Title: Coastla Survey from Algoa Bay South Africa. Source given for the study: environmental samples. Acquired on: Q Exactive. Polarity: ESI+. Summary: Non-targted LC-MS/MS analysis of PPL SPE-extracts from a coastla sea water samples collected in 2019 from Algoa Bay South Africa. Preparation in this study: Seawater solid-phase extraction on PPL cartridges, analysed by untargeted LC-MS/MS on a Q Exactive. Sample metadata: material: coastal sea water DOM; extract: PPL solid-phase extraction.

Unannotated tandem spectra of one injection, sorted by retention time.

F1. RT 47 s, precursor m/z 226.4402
{"mz_array": [84.960, 88.953, 90.977, 102.971, 118.881, 161.940, 179.951, 192.986, 198.896, 200.922, 209.927, 216.907, 218.932, 220.981], "intensity_array": [92, 21, 23, 22, 18, 49, 40, 15, 52, 26, 100, 53, 56, 32]}

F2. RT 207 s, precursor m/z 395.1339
{"mz_array": [215.107, 227.107, 243.102, 285.112, 313.106, 313.144, 331.119, 349.133, 359.114, 359.151, 377.117, 377.171, 378.159, 395.133], "intensity_array": [18, 22, 19, 18, 21, 17, 32, 26, 18, 22, 40, 33, 18, 100]}

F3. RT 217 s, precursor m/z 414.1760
{"mz_array": [245.115, 273.110, 287.125, 315.120, 333.130, 343.114, 351.104, 351.140, 361.125, 379.090, 379.139, 396.154, 397.101, 397.154], "intensity_array": [26, 27, 26, 36, 55, 34, 27, 29, 82, 34, 100, 35, 37, 44]}

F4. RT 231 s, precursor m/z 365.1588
{"mz_array": [173.096, 187.111, 213.127, 227.106, 241.122, 255.138, 273.113, 283.134, 301.108, 301.145, 319.120, 329.140, 347.115, 347.154], "intensity_array": [43, 41, 46, 50, 56, 52, 40, 46, 44, 61, 40, 69, 75, 100]}

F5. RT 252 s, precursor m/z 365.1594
{"mz_array": [203.107, 215.106, 231.101, 241.122, 259.132, 283.133, 287.128, 301.144, 319.119, 319.151, 329.139, 347.113, 347.151, 365.164], "intensity_array": [22, 20, 21, 27, 22, 31, 20, 29, 21, 20, 35, 25, 44, 100]}

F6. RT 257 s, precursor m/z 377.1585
{"mz_array": [136.112, 173.096, 193.111, 199.112, 225.127, 243.101, 271.133, 295.134, 313.108, 313.144, 331.156, 341.139, 359.116, 359.154], "intensity_array": [45, 37, 57, 39, 40, 40, 47, 40, 38, 72, 47, 54, 47, 100]}

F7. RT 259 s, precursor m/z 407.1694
{"mz_array": [109.065, 135.081, 173.096, 227.107, 241.122, 265.123, 269.118, 283.133, 325.144, 343.119, 343.150, 371.149, 389.124, 389.169], "intensity_array": [51, 44, 43, 65, 48, 44, 42, 50, 52, 57, 50, 75, 90, 100]}

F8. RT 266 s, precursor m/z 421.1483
{"mz_array": [109.065, 123.080, 135.081, 161.096, 211.112, 227.107, 241.122, 339.122, 339.156, 357.130, 375.141, 385.170, 403.132, 403.189], "intensity_array": [39, 38, 39, 40, 44, 42, 41, 43, 37, 39, 45, 59, 100, 80]}

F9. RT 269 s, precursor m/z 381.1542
{"mz_array": [173.096, 211.112, 215.107, 229.122, 257.117, 271.133, 299.128, 303.123, 317.138, 335.150, 345.134, 363.142, 364.140, 381.152], "intensity_array": [29, 30, 29, 31, 44, 27, 42, 30, 45, 37, 52, 63, 32, 100]}

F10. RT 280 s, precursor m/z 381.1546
{"mz_array": [215.107, 229.122, 243.138, 253.122, 255.139, 257.118, 271.133, 275.128, 299.128, 303.123, 317.139, 335.151, 345.134, 363.144], "intensity_array": [42, 53, 37, 35, 37, 52, 40, 35, 57, 37, 73, 46, 67, 100]}

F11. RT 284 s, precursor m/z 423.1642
{"mz_array": [109.065, 163.075, 173.096, 189.091, 227.107, 299.128, 341.137, 359.149, 369.129, 387.142, 388.137, 405.153, 406.150, 423.163], "intensity_array": [43, 29, 29, 31, 28, 40, 37, 43, 30, 46, 31, 57, 34, 100]}

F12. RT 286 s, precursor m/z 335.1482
{"mz_array": [157.101, 171.117, 173.096, 187.112, 215.107, 229.122, 243.138, 257.116, 271.134, 289.145, 299.129, 299.165, 317.140, 317.179], "intensity_array": [41, 40, 43, 47, 45, 67, 40, 44, 75, 65, 50, 40, 100, 44]}
